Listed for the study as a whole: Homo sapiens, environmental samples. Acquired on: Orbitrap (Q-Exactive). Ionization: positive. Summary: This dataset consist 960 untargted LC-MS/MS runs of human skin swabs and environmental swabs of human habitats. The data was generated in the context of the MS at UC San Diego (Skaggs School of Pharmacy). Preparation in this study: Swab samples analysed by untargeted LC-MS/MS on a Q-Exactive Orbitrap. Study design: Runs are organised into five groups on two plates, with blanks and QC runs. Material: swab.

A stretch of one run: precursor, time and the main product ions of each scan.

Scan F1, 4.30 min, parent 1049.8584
{"mz": [365.2774, 366.2806, 307.2717, 240.2320, 262.2140, 126.0527, 707.5650, 708.5679, 308.2751], "intensity": [100, 20, 19, 18, 18, 16, 8, 4, 4]}

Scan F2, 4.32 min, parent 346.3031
{"mz": [242.2383, 241.2354, 240.2321, 243.2410, 242.2151], "intensity": [100, 60, 32, 15, 5]}

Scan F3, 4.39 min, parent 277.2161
{"mz": [131.0493, 107.0859, 125.0962, 132.0571, 121.1014, 233.1327, 81.0705, 105.0702, 95.0860, 91.0547, 149.1325, 135.1169, 93.0703, 109.0651, 117.0701, 109.1015, 237.0910, 107.0507], "intensity": [100, 66, 61, 59, 58, 57, 57, 56, 56, 56, 53, 48, 46, 45, 41, 38, 37, 36]}

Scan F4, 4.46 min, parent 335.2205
{"mz": [149.0234, 125.0962, 107.0859, 95.0861, 93.0704, 151.1117, 317.2104, 81.0705, 123.0808, 133.1030, 121.1014, 109.0651, 85.0653, 109.1015, 295.1379, 99.0457, 119.0872, 319.2323], "intensity": [100, 72, 57, 49, 45, 44, 43, 41, 40, 40, 36, 36, 35, 35, 35, 34, 32, 30]}

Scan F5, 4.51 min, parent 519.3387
{"mz": [519.3357, 125.0962, 107.0859, 95.0860, 109.1016, 93.0704, 81.0705, 99.0445, 149.0963, 123.0806, 461.2909, 105.0702, 163.1119, 119.0857, 133.1011, 135.0804, 121.1013, 97.1017], "intensity": [100, 11, 11, 8, 7, 7, 7, 6, 6, 5, 5, 5, 5, 5, 5, 5, 5, 5]}

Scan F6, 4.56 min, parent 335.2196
{"mz": [335.2188, 95.0860, 107.0859, 93.0714, 317.2096, 81.0705, 125.0962, 109.1014, 121.1014, 85.0654, 133.1030, 123.0807, 119.0872, 105.0701, 109.0652, 149.0963, 151.1138, 147.1170], "intensity": [100, 5, 5, 5, 5, 5, 4, 4, 3, 3, 3, 3, 3, 3, 3, 3, 3, 3]}

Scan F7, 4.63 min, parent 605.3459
{"mz": [227.1324, 125.0982, 189.1157, 123.0825, 97.1029, 213.1162, 83.0871, 81.0714, 95.0873, 109.1031, 245.1435, 107.0874, 570.3147, 175.0970, 569.3156, 173.1204, 153.0936, 383.2160], "intensity": [100, 73, 70, 43, 43, 39, 31, 30, 29, 28, 27, 26, 24, 24, 23, 21, 20, 20]}

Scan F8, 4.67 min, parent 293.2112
{"mz": [293.2155, 95.0860, 151.1117, 275.2002, 81.0705, 93.0704, 107.0859, 99.0808, 163.1117, 121.1014, 277.2207, 109.1015, 133.1013, 119.0858, 177.1274, 123.0821, 95.0496, 137.0962], "intensity": [100, 95, 92, 76, 76, 76, 72, 65, 64, 62, 61, 61, 61, 56, 54, 53, 50, 48]}

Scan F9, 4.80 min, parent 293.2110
{"mz": [277.2215, 252.2347, 81.0716, 95.0873, 151.1143, 109.1031, 95.0509, 137.0983, 107.0875, 93.0717, 121.1033, 125.0982, 163.1146, 133.1034, 275.2059, 119.0876, 99.0823, 123.0825], "intensity": [100, 94, 90, 88, 88, 78, 77, 73, 72, 65, 64, 61, 58, 58, 57, 54, 52, 48]}

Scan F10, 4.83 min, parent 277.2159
{"mz": [95.0860, 81.0705, 93.0704, 121.1014, 107.0859, 109.1015, 105.0703, 135.1186, 91.0557, 133.1013, 149.0963, 233.1326, 149.0234, 149.1326, 119.0858, 147.1188, 117.0703, 151.1117], "intensity": [100, 91, 77, 73, 72, 53, 50, 49, 46, 44, 42, 40, 37, 36, 34, 33, 31, 30]}

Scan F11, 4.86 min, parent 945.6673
{"mz": [268.2634, 269.2666, 371.3265, 268.2366, 372.3302], "intensity": [100, 20, 12, 5, 3]}

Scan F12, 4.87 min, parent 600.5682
{"mz": [268.2634, 269.2668, 371.3267, 125.0962, 227.1278, 268.2365, 97.1016, 123.0806, 189.1120], "intensity": [100, 20, 11, 6, 6, 5, 4, 3, 3]}

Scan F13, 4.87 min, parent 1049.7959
{"mz": [268.2634, 371.3266, 269.2667, 372.3299], "intensity": [100, 20, 18, 5]}

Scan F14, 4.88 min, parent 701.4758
{"mz": [393.3087, 268.2633, 394.3118, 335.3030, 126.0527, 290.2451, 269.2667, 336.3062, 106.0866, 291.2485, 288.2530], "intensity": [100, 37, 26, 24, 21, 19, 7, 6, 5, 4, 4]}

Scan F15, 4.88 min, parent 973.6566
{"mz": [268.2634, 269.2666, 371.3266, 372.3297], "intensity": [100, 19, 12, 3]}

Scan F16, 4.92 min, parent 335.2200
{"mz": [335.2191, 95.0860, 93.0704, 107.0859, 81.0705, 121.1014, 294.2477, 109.1015, 133.1012, 119.0857, 105.0702, 123.0808, 147.1167, 151.1117, 195.1004, 135.1169, 125.0963, 95.0506], "intensity": [100, 5, 5, 4, 4, 3, 3, 3, 3, 3, 3, 3, 2, 2, 2, 2, 2, 2]}

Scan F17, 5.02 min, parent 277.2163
{"mz": [81.0705, 95.0860, 93.0703, 107.0859, 105.0703, 121.1014, 133.1013, 119.0857, 109.1015, 135.1168, 149.0234, 147.1167, 91.0547, 149.1326, 151.1117, 109.0651, 123.1171, 149.0963], "intensity": [100, 98, 75, 70, 61, 61, 58, 52, 51, 50, 49, 42, 40, 39, 35, 33, 33, 31]}

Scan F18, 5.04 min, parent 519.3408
{"mz": [184.0734, 86.0970, 125.0000, 185.0771, 125.0962], "intensity": [100, 9, 5, 4, 3]}

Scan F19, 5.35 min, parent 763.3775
{"mz": [421.2322, 422.2354, 321.1434, 146.9817, 341.2658, 365.1355, 221.0547, 203.0442, 342.2691], "intensity": [100, 21, 18, 18, 14, 11, 6, 3, 3]}

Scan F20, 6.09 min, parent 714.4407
{"mz": [589.4283, 590.4315, 633.4540, 634.4579, 591.4342, 635.4604], "intensity": [100, 40, 16, 13, 5, 3]}

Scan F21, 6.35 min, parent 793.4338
{"mz": [793.4344, 673.4867, 85.0774, 559.4173, 674.4880, 603.4446, 89.0611, 133.0877, 117.0926, 115.0767, 87.0453, 560.4274, 714.5837, 177.1142, 101.0608, 131.0831, 604.4608, 670.5531], "intensity": [100, 9, 8, 6, 6, 5, 4, 3, 2, 2, 2, 2, 2, 1, 1, 1, 1, 1]}

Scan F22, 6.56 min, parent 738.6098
{"mz": [145.1223, 529.4077, 530.4136, 146.1256, 447.3463, 89.0612], "intensity": [100, 41, 12, 11, 9, 7]}

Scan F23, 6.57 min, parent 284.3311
{"mz": [284.3309, 240.2319, 233.9036, 261.8944, 110.0729, 243.1394, 89.0610, 116.9735, 253.0877, 124.0882, 202.1105, 149.0835, 133.0872, 177.1149, 136.0882, 262.8983, 241.2381, 161.0835], "intensity": [100, 10, 4, 3, 2, 2, 2, 2, 1, 1, 1, 1, 1, 1, 1, 1, 1, 1]}

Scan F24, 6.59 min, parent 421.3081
{"mz": [421.3098, 365.2477, 366.2513, 309.1900, 89.0612, 87.0455, 357.2125, 133.0871, 195.1239, 85.1021, 112.0880, 310.1920, 180.9920, 175.0995, 377.2270, 375.2216, 81.0709, 85.0771], "intensity": [100, 16, 6, 5, 5, 2, 2, 2, 1, 1, 1, 1, 1, 1, 1, 1, 1, 1]}

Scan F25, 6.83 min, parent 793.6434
{"mz": [145.1223, 447.3459, 85.0774, 89.0611, 146.1275, 117.0925, 133.0875, 101.0610], "intensity": [100, 15, 13, 10, 7, 7, 6, 6]}

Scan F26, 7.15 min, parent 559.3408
{"mz": [279.0271, 222.9646, 280.0351, 335.0964, 128.9241, 204.9569, 281.0261, 224.9626, 87.0453, 117.0926, 149.0978, 537.7554, 223.9690, 101.0609, 89.0611, 133.0876, 426.8379, 112.0879], "intensity": [100, 86, 15, 15, 7, 7, 4, 4, 4, 4, 4, 4, 4, 3, 3, 3, 3, 3]}

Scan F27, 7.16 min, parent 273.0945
{"mz": [273.0942, 174.0089, 165.0088, 150.1047, 110.0730, 112.0885, 176.0098, 232.0726, 136.0887, 233.0794, 167.0088, 201.1669, 148.0886, 149.0840, 151.0991, 124.0880, 230.1423, 122.0726], "intensity": [100, 13, 12, 11, 9, 8, 8, 8, 7, 7, 7, 6, 6, 6, 5, 4, 4, 4]}

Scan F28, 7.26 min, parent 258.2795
{"mz": [258.2792, 110.0715, 112.0876, 175.1003, 151.0976, 217.1232, 149.0839, 216.1278, 136.0883, 177.1155, 161.0842, 148.0887, 200.0957, 218.1435, 135.0681, 202.1120, 122.0728, 150.1044], "intensity": [100, 13, 11, 11, 10, 10, 8, 8, 8, 7, 6, 6, 6, 6, 6, 6, 6, 6]}

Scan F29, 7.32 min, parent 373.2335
{"mz": [327.2271, 90.9771, 328.2297, 373.2351, 327.1933, 329.2444], "intensity": [100, 67, 32, 24, 6, 4]}

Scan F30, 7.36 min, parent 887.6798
{"mz": [887.6791], "intensity": [100]}

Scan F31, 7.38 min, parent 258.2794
{"mz": [258.2791, 110.0717, 112.0884, 217.1198, 136.0886, 175.0983, 216.1276, 177.1153, 124.0884, 134.0729, 122.0727, 202.1107, 111.0809, 218.1436, 149.0840, 151.0995, 137.0838, 176.0951], "intensity": [100, 12, 11, 11, 10, 10, 9, 8, 7, 7, 6, 6, 6, 5, 5, 5, 5, 5]}

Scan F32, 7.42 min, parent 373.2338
{"mz": [327.2269, 90.9772, 373.2361, 328.2308, 327.1925, 254.2514], "intensity": [100, 55, 28, 25, 6, 3]}

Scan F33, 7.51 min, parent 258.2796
{"mz": [258.2791, 110.0718, 217.1204, 175.1005, 149.0842, 216.1251, 148.0890, 136.0888, 112.0888, 90.9781, 134.0730, 240.2724, 151.0999, 104.0097, 87.9785, 109.0776, 150.1049, 95.0617], "intensity": [100, 12, 11, 9, 9, 8, 7, 7, 6, 6, 6, 6, 6, 5, 5, 5, 5, 5]}

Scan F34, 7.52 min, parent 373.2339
{"mz": [327.2268, 90.9771, 373.2390, 328.2298, 327.1930, 80.9490], "intensity": [100, 69, 29, 24, 6, 4]}

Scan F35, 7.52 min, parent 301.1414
{"mz": [301.1458, 240.2360, 112.0885, 241.2402, 110.0729, 124.0884, 149.0838, 177.1158, 138.1042, 111.0931, 214.1108, 163.0997, 89.0611, 97.0773, 204.1274, 177.1020, 226.2196, 126.1048], "intensity": [100, 69, 28, 28, 24, 22, 13, 12, 10, 9, 8, 8, 8, 8, 7, 7, 7, 7]}

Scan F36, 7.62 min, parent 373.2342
{"mz": [327.2273, 90.9772, 328.2302, 373.2354, 85.0772], "intensity": [100, 68, 23, 22, 3]}

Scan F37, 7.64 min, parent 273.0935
{"mz": [150.1044, 110.0728, 174.0109, 149.0840, 163.1001, 165.0107, 112.0884, 122.0726, 151.0997, 124.0884, 111.0805, 175.0998, 190.1109, 95.0616, 230.1427, 188.0952, 232.0709, 136.0879], "intensity": [100, 85, 82, 70, 68, 64, 58, 54, 54, 52, 49, 49, 29, 28, 26, 26, 25, 24]}

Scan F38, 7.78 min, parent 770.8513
{"mz": [226.9515, 158.9641, 90.9782, 362.9264, 89.0611, 761.6064, 430.9218, 80.9493, 133.0878, 286.9956, 294.9451, 749.8029, 216.9266, 742.8777, 226.9303, 748.4487, 309.2826, 296.8693], "intensity": [100, 40, 37, 23, 14, 10, 8, 7, 7, 7, 7, 6, 6, 6, 5, 5, 3, 3]}

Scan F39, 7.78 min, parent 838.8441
{"mz": [226.9515, 158.9643, 90.9773, 430.9135, 89.0603, 362.9337, 793.3407, 309.2833, 216.9267, 133.0876, 830.9241, 818.6419, 780.6144, 818.7816, 87.0455, 294.9421, 762.8387, 818.3521], "intensity": [100, 42, 40, 21, 20, 18, 15, 14, 14, 13, 6, 6, 6, 6, 5, 5, 5, 5]}

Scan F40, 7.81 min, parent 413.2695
{"mz": [413.2667, 317.0625, 90.9782, 124.0887, 374.1209, 333.0936, 301.1438, 344.8013, 292.0676, 362.8123, 158.9660, 310.8491, 125.0722, 292.8387, 119.0868, 166.0990, 167.0833, 109.1024], "intensity": [100, 34, 29, 28, 28, 23, 17, 11, 11, 10, 9, 9, 9, 9, 8, 8, 7, 6]}

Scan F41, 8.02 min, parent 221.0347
{"mz": [198.0185, 200.0167, 90.9772, 178.1228, 119.0494, 111.9688, 157.9738, 154.0308, 139.9652, 163.0412, 221.0379, 153.9822, 175.9648, 174.9871, 91.0556, 198.9801, 199.9995], "intensity": [100, 29, 19, 16, 14, 13, 10, 9, 8, 8, 7, 6, 6, 6, 5, 5, 4]}

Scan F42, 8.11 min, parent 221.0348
{"mz": [198.0186, 200.0200, 90.9772, 178.1227, 119.0494, 154.0290, 221.0356, 199.0246, 174.9877, 163.0410], "intensity": [100, 34, 16, 14, 12, 9, 9, 6, 4, 4]}

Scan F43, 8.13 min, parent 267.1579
{"mz": [244.8860, 267.1616, 216.8908, 234.9057, 220.9088, 99.0451, 191.1079, 245.8893, 209.1201, 249.1511, 233.9070, 243.8943, 215.8971, 95.0867, 220.8875, 125.0615, 192.9131, 107.0865], "intensity": [100, 67, 50, 31, 13, 10, 8, 7, 6, 5, 5, 4, 4, 4, 4, 4, 4, 4]}

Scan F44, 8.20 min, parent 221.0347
{"mz": [198.0186, 200.0200, 90.9773, 119.0496, 178.1252, 154.0286, 221.0345, 199.0253, 174.9873, 149.0251], "intensity": [100, 34, 16, 11, 11, 11, 9, 7, 4, 4]}

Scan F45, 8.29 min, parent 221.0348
{"mz": [198.0186, 200.0167, 90.9772, 178.1226, 154.0285, 119.0494, 221.0380, 199.0248, 163.0412], "intensity": [100, 32, 15, 11, 10, 9, 7, 5, 5]}

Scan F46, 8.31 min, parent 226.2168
{"mz": [163.9404, 181.9532, 200.9214, 128.9522, 146.9634, 218.9319, 99.0453, 186.9576, 164.9845, 113.9655, 163.9893, 109.1023, 130.9678, 96.1194, 173.1340], "intensity": [100, 75, 67, 47, 46, 44, 21, 18, 18, 17, 16, 13, 13, 13, 12]}

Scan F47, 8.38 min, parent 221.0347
{"mz": [198.0185, 200.0200, 90.9772, 119.0509, 178.1225, 154.0287, 221.0359, 199.0248, 135.0462, 163.0410, 199.9995], "intensity": [100, 34, 18, 12, 11, 10, 10, 7, 5, 5, 4]}

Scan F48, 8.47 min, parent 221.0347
{"mz": [198.0185, 200.0198, 90.9771, 178.1227, 119.0508, 154.0289, 221.0379, 199.0247, 135.0459], "intensity": [100, 41, 17, 15, 13, 10, 9, 7, 5]}

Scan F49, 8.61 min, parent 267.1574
{"mz": [244.8860, 267.1567, 216.8941, 234.9051, 209.1187, 245.8882, 99.0452, 125.0612, 243.8931, 215.8975, 83.0865, 231.1416, 149.0977, 95.0871, 121.1021, 133.0875, 220.9092, 81.0710], "intensity": [100, 90, 42, 23, 8, 6, 6, 6, 6, 5, 5, 5, 4, 4, 4, 4, 4, 4]}

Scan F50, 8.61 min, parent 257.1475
{"mz": [140.0681, 234.9553, 95.0871, 253.8846, 197.8928, 257.1499, 200.9215, 141.0740], "intensity": [100, 16, 8, 7, 5, 5, 3, 3]}

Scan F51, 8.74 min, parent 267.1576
{"mz": [267.1567, 244.8856, 216.8946, 234.9050, 249.1508, 95.0869, 245.8915, 99.0454, 209.1193, 191.1088, 188.8969, 165.1287, 81.0709, 89.0607, 189.1302, 136.0638, 143.1841], "intensity": [100, 87, 45, 22, 9, 8, 8, 8, 7, 6, 6, 6, 5, 5, 5, 5, 4]}

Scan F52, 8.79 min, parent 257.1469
{"mz": [140.0682, 234.9516, 253.8839, 141.0735], "intensity": [100, 13, 7, 7]}

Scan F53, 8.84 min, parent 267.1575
{"mz": [267.1563, 244.8901, 216.8947, 234.9053, 245.8901, 99.0454, 243.8921, 207.1395, 85.0660, 191.1085, 189.1301, 133.1030, 209.1194, 249.1514, 93.0711, 149.0977, 123.1186, 170.1530], "intensity": [100, 78, 38, 22, 8, 8, 6, 6, 6, 6, 5, 5, 5, 5, 5, 4, 4, 4]}

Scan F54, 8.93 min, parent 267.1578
{"mz": [267.1564, 244.8857, 216.8910, 234.9057, 125.0610, 220.9076, 188.8979, 209.1214, 249.1498, 217.8942, 149.0966, 89.0607], "intensity": [100, 83, 38, 27, 10, 10, 9, 9, 9, 7, 6, 5]}
